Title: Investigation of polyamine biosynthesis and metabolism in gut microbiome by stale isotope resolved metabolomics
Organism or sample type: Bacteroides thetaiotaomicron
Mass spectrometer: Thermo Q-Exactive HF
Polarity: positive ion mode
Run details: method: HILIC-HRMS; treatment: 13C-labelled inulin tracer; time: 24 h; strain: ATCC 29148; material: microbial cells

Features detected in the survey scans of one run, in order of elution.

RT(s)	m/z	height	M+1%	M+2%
103	313.799	4.5e5	-	-
103	402.501	4.3e5	-	-
103	363.739	4.1e5	-	-
103	399.247	3.7e5	-	-
103	331.706	3.5e5	-	-
103	434.283	3.3e5	-	-
103	426.870	3.0e5	-	-
103	267.985	3.0e5	-	-
103	300.850	2.7e5	-	-
103	463.801	2.6e5	-	-
103	426.669	2.6e5	-	-
103	319.399	2.4e5	-	-
103	537.536	2.3e5	-	-
103	321.453	2.2e5	-	-
103	491.292	2.2e5	-	-
103	584.380	2.1e5	-	-
103	421.900	2.1e5	-	-
103	395.561	2.1e5	-	-
104	708.512	2.4e6	51	13
104	391.746	2.3e6	-	-
104	680.480	2.2e6	46	-
104	320.700	2.1e6	-	-
104	498.804	2.1e6	55	-
104	292.443	1.7e6	-	-
104	380.886	9.2e5	55	-
104	483.981	8.8e5	67	-
104	682.363	8.6e5	37	-
104	434.032	8.2e5	-	-
104	429.236	8.2e5	42	-
104	462.290	8.0e5	71	-
104	404.264	7.3e5	-	-
104	610.184	7.3e5	60	40
104	334.479	6.8e5	44	-
104	532.440	6.7e5	32	-
104	334.730	6.2e5	-	-
104	292.694	5.9e5	-	-
104	426.277	5.5e5	-	-
104	441.940	5.2e5	85	-
104	309.537	4.8e5	56	-
104	347.547	4.4e5	-	-
104	356.961	4.3e5	-	-
104	303.199	4.2e5	-	-
104	468.442	3.9e5	-	-
104	351.980	3.9e5	-	-
104	445.636	3.6e5	86	-
104	352.231	3.5e5	-	-
104	331.958	3.2e5	-	-
104	281.186	3.1e5	-	-
104	419.775	3.0e5	-	-
104	303.450	2.8e5	-	-
104	591.496	2.6e5	-	-
104	442.426	2.6e5	-	-
104	355.892	2.4e5	-	-
104	338.971	2.4e5	-	-
104	336.720	2.3e5	-	-
104	376.314	2.3e5	55	-
104	357.551	2.2e5	-	-
104	526.362	2.1e5	-	-
104	336.902	2.1e5	-	-
104	405.274	2.1e5	-	-
104	271.526	2.0e5	-	-
104	619.527	2.0e5	-	-
105	362.987	2.5e6	49	-
105	363.238	2.2e6	-	-
105	536.166	1.8e6	48	32
105	654.332	1.5e6	41	-
105	342.875	1.2e6	71	-
105	351.243	1.2e6	55	-
105	521.657	1.1e6	82	-
105	663.454	8.4e5	-	-
105	614.572	8.4e5	46	-
105	475.279	7.7e5	65	-
105	263.684	7.5e5	23	-
105	366.373	7.1e5	-	-
105	392.247	5.4e5	-	-
105	586.541	5.3e5	56	-
105	518.369	5.1e5	39	-
105	398.997	5.0e5	-	-
105	568.457	5.0e5	-	-
105	758.222	5.0e5	76	-
105	372.722	5.0e5	31	-
105	427.756	4.4e5	-	-
105	309.182	4.3e5	-	-
105	403.862	3.9e5	-	-
105	640.393	3.4e5	38	-
105	445.120	3.4e5	-	-
105	508.545	3.0e5	-	-
105	376.035	2.6e5	-	-
105	395.243	2.5e5	-	-
105	342.406	2.4e5	-	-
105	281.437	2.4e5	-	-
105	295.864	2.1e5	-	-
105	554.176	1.9e5	-	-
105	462.147	2.2e6	40	27
105	257.185	5.9e5	-	-
105	362.298	4.8e5	-	-
105	263.935	4.8e5	-	-
105	367.478	3.0e5	-	-
105	378.238	2.9e5	45	-
105	393.756	2.8e5	-	-
105	405.524	2.6e5	-	-
105	370.490	2.4e5	-	-
105	321.222	2.4e5	-	-
105	445.039	2.2e5	-	-
105	713.421	2.1e5	-	-
105	571.327	2.0e5	-	-
105	374.495	2.0e5	-	-
105	404.599	2.0e5	-	-
106	442.791	4.9e5	-	-
106	676.679	4.6e5	30	-
106	365.919	2.5e5	-	-
106	399.259	2.5e5	-	-
106	305.199	2.3e5	-	-
106	390.890	2.0e5	-	-
106	425.775	9.8e5	-	-
106	379.228	4.7e5	54	-
106	664.458	4.2e5	-	-
106	642.603	3.9e5	45	-
106	514.311	3.7e5	-	-
106	442.609	2.7e5	-	-
107	357.716	2.6e6	25	-
107	355.368	1.6e6	-	-
107	483.647	1.2e6	17	-
107	372.220	1.2e6	13	-
107	384.772	1.1e6	49	-
107	408.309	7.2e5	-	-
107	504.390	6.4e5	38	-
107	357.336	6.3e5	-	-
107	374.579	5.2e5	65	-
107	546.400	4.1e5	-	-
107	322.714	4.1e5	-	-
107	469.306	3.6e5	-	-
107	581.293	3.4e5	-	-
107	682.487	3.0e5	-	-
107	399.592	3.0e5	-	-
107	291.150	2.9e5	-	-
107	428.007	2.9e5	-	-
107	548.301	2.7e5	-	-
107	280.186	2.6e5	-	-
107	570.825	2.6e5	-	-
107	257.519	2.2e5	-	-
107	352.482	2.1e5	-	-
107	446.305	2.0e5	-	-
107	441.281	2.0e5	-	-
107	262.839	1.9e5	-	-
108	256.851	1.2e6	-	-
108	402.394	9.8e5	28	-
108	440.410	6.3e5	-	-
108	583.377	6.1e5	59	-
108	252.166	3.5e5	-	-
108	402.752	3.5e5	-	-
108	640.895	3.2e5	-	-
108	388.342	2.9e5	-	-
108	336.568	2.8e5	-	-
108	520.817	2.3e5	67	-
108	399.499	2.3e5	-	-
108	406.785	2.0e5	-	-
108	289.691	2.0e5	-	-
108	399.042	1.9e5	-	-
108	476.358	5.1e5	-	-
108	304.865	4.7e5	-	-
108	456.793	3.0e5	61	-
108	362.800	2.0e5	-	-
109	347.882	2.6e5	-	-
109	481.314	2.4e5	-	-
109	406.138	1.9e5	-	-
109	512.986	2.1e5	-	-
110	527.661	3.1e5	-	-
110	472.291	2.5e5	-	-
111	322.212	8.9e5	-	-
111	360.324	6.6e5	29	-
111	599.391	5.6e5	38	-
111	457.204	2.1e5	-	-
111	542.337	2.1e5	-	-
112	304.874	3.2e5	-	-
112	416.228	3.0e5	-	-
112	316.285	2.5e5	-	-
113	315.204	8.5e5	-	-
113	293.191	6.4e5	38	-
113	325.321	4.6e5	-	-
113	354.270	4.6e5	-	-
113	412.146	2.3e5	-	-
113	250.191	2.9e5	-	-
114	329.353	2.4e5	-	-
114	439.303	2.7e5	-	-
116	417.321	2.2e5	-	-
116	397.379	2.2e5	-	-
116	301.322	2.0e5	-	-
116	381.298	2.7e6	25	-
116	353.266	2.1e6	-	-
116	460.254	9.7e5	27	-
116	404.374	5.6e5	-	-
116	462.379	4.7e5	-	-
116	434.348	3.0e5	-	-
116	297.083	2.7e5	-	-
117	327.337	1.7e6	19	-
117	394.290	5.5e5	-	-
117	389.112	4.0e5	28	-
117	474.269	3.8e5	-	-
117	399.395	3.6e5	-	-
